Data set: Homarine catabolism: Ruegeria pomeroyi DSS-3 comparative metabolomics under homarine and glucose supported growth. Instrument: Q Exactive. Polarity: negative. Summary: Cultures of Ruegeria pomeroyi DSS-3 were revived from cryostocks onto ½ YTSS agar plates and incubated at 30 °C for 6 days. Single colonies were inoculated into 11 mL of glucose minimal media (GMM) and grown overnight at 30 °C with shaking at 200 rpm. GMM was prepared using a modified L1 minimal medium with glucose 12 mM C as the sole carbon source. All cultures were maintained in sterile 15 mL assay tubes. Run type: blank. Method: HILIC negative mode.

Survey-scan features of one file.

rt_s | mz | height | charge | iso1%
368 | 85.9983 | 2.9e4 | - | -
369 | 160.0506 | 3.9e4 | - | -
369 | 71.0125 | 3.6e4 | - | -
369 | 202.0727 | 3.2e4 | - | -
370 | 177.0773 | 6.4e4 | - | -
370 | 128.0090 | 3.7e4 | - | -
370 | 135.9699 | 3.5e4 | - | -
370 | 138.0298 | 3.2e4 | - | -
371 | 131.0352 | 1.8e5 | - | -
371 | 118.0399 | 1.7e5 | - | -
371 | 157.0510 | 1.6e5 | - | -
371 | 90.0085 | 7.6e4 | - | -
371 | 172.0619 | 6.7e4 | - | -
371 | 89.0132 | 4.4e4 | - | -
371 | 191.0929 | 4.3e4 | - | -
371 | 187.0616 | 3.8e4 | - | -
371 | 133.0396 | 3.7e4 | - | -
371 | 174.0776 | 3.7e4 | - | -
371 | 133.0589 | 3.6e4 | - | -
371 | 190.0727 | 3.5e4 | - | -
371 | 216.0884 | 3.5e4 | - | -
371 | 135.0553 | 3.2e4 | - | -
371 | 158.0461 | 3.1e4 | - | -
372 | 185.1539 | 3.1e4 | - | -
374 | 238.1275 | 7.1e4 | - | -
374 | 156.9955 | 2.9e4 | - | -
378 | 248.0798 | 5.5e4 | - | -
378 | 116.0341 | 3.3e4 | - | -
379 | 103.0388 | 4.1e4 | - | -
379 | 286.9121 | 3.4e4 | - | -
379 | 366.0350 | 3.2e4 | - | -
380 | 98.0235 | 9.6e4 | - | -
380 | 72.0078 | 4.8e4 | - | -
380 | 152.0343 | 4.3e4 | - | -
380 | 76.9867 | 3.9e4 | - | -
380 | 122.9664 | 2.9e4 | - | -
381 | 61.0166 | 1.6e5 | - | -
382 | 126.9039 | 3.3e4 | - | -
382 | 121.0031 | 3.0e4 | - | -
383 | 61.0044 | 4.4e4 | - | -
383 | 127.0501 | 3.8e4 | - | -
386 | 214.0799 | 8.2e4 | - | -
386 | 293.8909 | 5.0e4 | - | -
386 | 210.9311 | 3.8e4 | - | -
386 | 277.1446 | 3.1e4 | - | -
386 | 114.9337 | 3.0e4 | - | -
387 | 474.2857 | 3.9e4 | - | -
388 | 129.0909 | 6.7e4 | - | -
388 | 136.9356 | 3.6e4 | - | -
389 | 210.0589 | 6.5e4 | - | -
390 | 136.0505 | 2.5e5 | - | -
390 | 66.0084 | 2.0e5 | - | -
390 | 95.0238 | 1.3e5 | - | -
390 | 134.0712 | 1.2e5 | - | -
390 | 135.0665 | 1.2e5 | - | -
390 | 149.0458 | 9.9e4 | - | -
390 | 119.0603 | 6.6e4 | - | -
390 | 216.0885 | 5.3e4 | - | -
390 | 160.0506 | 5.2e4 | - | -
390 | 160.0619 | 5.0e4 | - | -
390 | 135.0553 | 4.7e4 | - | -
390 | 185.0821 | 4.7e4 | - | -
390 | 94.0285 | 4.4e4 | - | -
390 | 62.9840 | 4.3e4 | - | -
390 | 61.0260 | 4.2e4 | - | -
390 | 110.0234 | 3.8e4 | - | -
392 | 144.9743 | 3.2e4 | - | -
394 | 61.0357 | 9.7e4 | - | -
394 | 152.0343 | 4.4e4 | - | -
395 | 128.0090 | 4.4e4 | - | -
395 | 156.9955 | 3.3e4 | - | -
395 | 206.1625 | 3.3e4 | - | -
396 | 213.0733 | 8.5e4 | - | -
396 | 169.0973 | 8.0e4 | - | -
396 | 227.3445 | 4.6e4 | - | -
397 | 354.8656 | 3.2e4 | - | -
400 | 69.0081 | 7.2e4 | - | -
400 | 87.0187 | 3.6e4 | - | -
402 | 61.0177 | 9.3e4 | - | -
403 | 76.9867 | 5.2e4 | - | -
403 | 127.0501 | 4.1e4 | - | -
404 | 171.0668 | 3.4e5 | - | -
404 | 157.0510 | 3.3e5 | - | -
404 | 135.0665 | 3.3e5 | - | -
404 | 105.0445 | 3.2e5 | - | -
404 | 159.0667 | 2.9e5 | - | -
404 | 136.0505 | 2.9e5 | - | -
404 | 150.0663 | 2.7e5 | - | -
404 | 119.0239 | 2.5e5 | - | -
404 | 123.0552 | 2.3e5 | - | -
404 | 186.0777 | 2.0e5 | - | -
404 | 162.0664 | 1.9e5 | - | -
404 | 61.0166 | 1.8e5 | - | -
404 | 161.0458 | 1.8e5 | - | -
404 | 177.0773 | 1.7e5 | - | -
404 | 124.0504 | 1.7e5 | - | -
404 | 172.0619 | 1.7e5 | - | -
404 | 133.0396 | 1.6e5 | - | -
404 | 90.0085 | 1.6e5 | - | -
404 | 149.0458 | 1.6e5 | - | -
